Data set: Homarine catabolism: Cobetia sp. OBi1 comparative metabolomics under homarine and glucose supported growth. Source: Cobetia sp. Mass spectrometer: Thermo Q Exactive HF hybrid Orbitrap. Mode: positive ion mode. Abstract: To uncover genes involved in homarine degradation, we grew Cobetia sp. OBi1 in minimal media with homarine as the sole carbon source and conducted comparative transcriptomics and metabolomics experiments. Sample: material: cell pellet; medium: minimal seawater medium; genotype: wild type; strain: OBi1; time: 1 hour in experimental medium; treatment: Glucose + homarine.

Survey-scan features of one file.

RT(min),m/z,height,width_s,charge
8.22,60.058,3.6e4,17,-
8.22,245.090,3.2e4,14,-
8.22,367.983,2.9e4,19,-
8.22,415.212,9.8e3,85,-
8.22,180.045,9.3e3,18,-
8.22,579.071,8.8e3,6,-
8.22,133.105,7.3e3,17,-
8.25,267.078,5.0e4,17,-
8.25,182.067,1.7e4,21,-
8.25,113.079,9.9e3,10,-
8.27,204.087,7.6e4,44,1
8.27,222.097,5.8e4,42,-
8.27,94.040,3.4e4,17,-
8.27,267.155,2.6e4,24,-
8.27,165.139,1.2e4,77,-
8.27,471.889,1.1e4,12,-
8.27,387.162,8.3e3,17,-
8.29,123.081,1.5e4,4,-
8.29,63.064,8.9e3,25,-
8.30,368.067,3.3e4,26,-
8.30,120.091,2.6e4,46,-
8.30,196.064,2.4e4,22,-
8.30,368.098,1.9e4,80,-
8.30,539.132,1.3e4,15,-
8.30,413.125,1.3e4,30,-
8.30,117.139,1.1e4,45,-
8.30,142.098,8.9e3,19,-
8.30,150.113,8.9e3,53,-
8.30,108.057,8.5e3,32,-
8.30,291.273,7.7e3,5,-
8.30,231.251,7.6e3,9,-
8.30,117.754,7.4e3,7,-
8.32,395.143,8.2e4,12,-
8.32,96.056,4.1e4,20,-
8.32,119.084,2.8e4,38,-
8.32,85.051,1.9e4,20,-
8.32,140.143,1.6e4,57,-
8.32,134.096,1.5e4,15,-
8.32,126.066,1.3e4,89,-
8.32,335.986,1.1e4,33,-
8.32,135.067,1.1e4,19,-
8.32,448.026,8.9e3,17,-
8.34,120.056,2.8e4,13,-
8.34,417.124,1.0e4,8,-
8.34,310.045,8.5e3,14,-
8.35,129.066,1.4e4,147,-
8.35,146.092,1.3e4,22,-
8.35,315.301,1.1e4,62,-
8.35,140.011,9.6e3,55,-
8.35,144.102,9.1e3,34,-
8.35,108.058,9.0e3,15,-
8.35,482.406,8.0e3,8,-
8.35,371.327,7.9e3,15,-
8.35,312.229,7.5e3,9,-
8.37,100.113,8.0e4,196,-
8.37,228.196,6.8e4,179,1
8.37,177.055,5.4e4,184,-
8.37,259.148,5.1e4,61,1
8.37,125.130,5.0e4,27,-
8.37,420.122,2.9e4,11,-
8.37,272.133,2.7e4,12,-
8.37,388.124,1.2e4,9,-
8.37,164.092,1.1e4,17,-
8.37,121.040,1.0e4,6,-
8.37,71.050,1.0e4,55,-
8.37,124.112,8.8e3,30,-
8.37,709.515,8.2e3,44,-
8.37,227.064,7.8e3,25,-
8.39,73.085,4.3e4,26,-
8.39,135.030,3.3e4,18,-
8.39,162.113,3.1e4,17,-
8.39,135.048,2.3e4,100,-
8.39,123.081,1.6e4,32,-
8.39,396.146,1.3e4,10,-
8.39,228.232,1.3e4,48,-
8.39,272.142,1.1e4,7,-
8.39,154.134,9.7e3,35,-
8.39,180.982,9.5e3,82,-
8.39,167.107,8.1e3,9,-
8.40,136.971,8.6e3,48,-
8.40,166.098,7.9e3,39,-
8.42,193.010,8.3e4,15,-
8.42,258.118,7.4e4,16,-
8.42,331.083,4.8e4,11,-
8.42,309.101,3.8e4,11,-
8.42,328.086,3.3e4,11,-
8.42,201.116,3.0e4,14,-
8.42,213.107,2.8e4,11,-
8.42,110.035,2.7e4,17,-
8.42,306.104,2.1e4,11,-
8.42,117.114,2.0e4,21,-
8.42,131.043,1.7e4,17,-
8.42,128.144,1.3e4,40,-
8.42,333.169,1.1e4,12,-
8.42,185.076,1.0e4,10,-
8.42,172.110,9.5e3,9,-
8.42,313.176,9.3e3,53,-
8.42,198.113,9.3e3,6,-
8.42,164.107,8.7e3,16,-
8.42,473.265,7.5e3,8,-
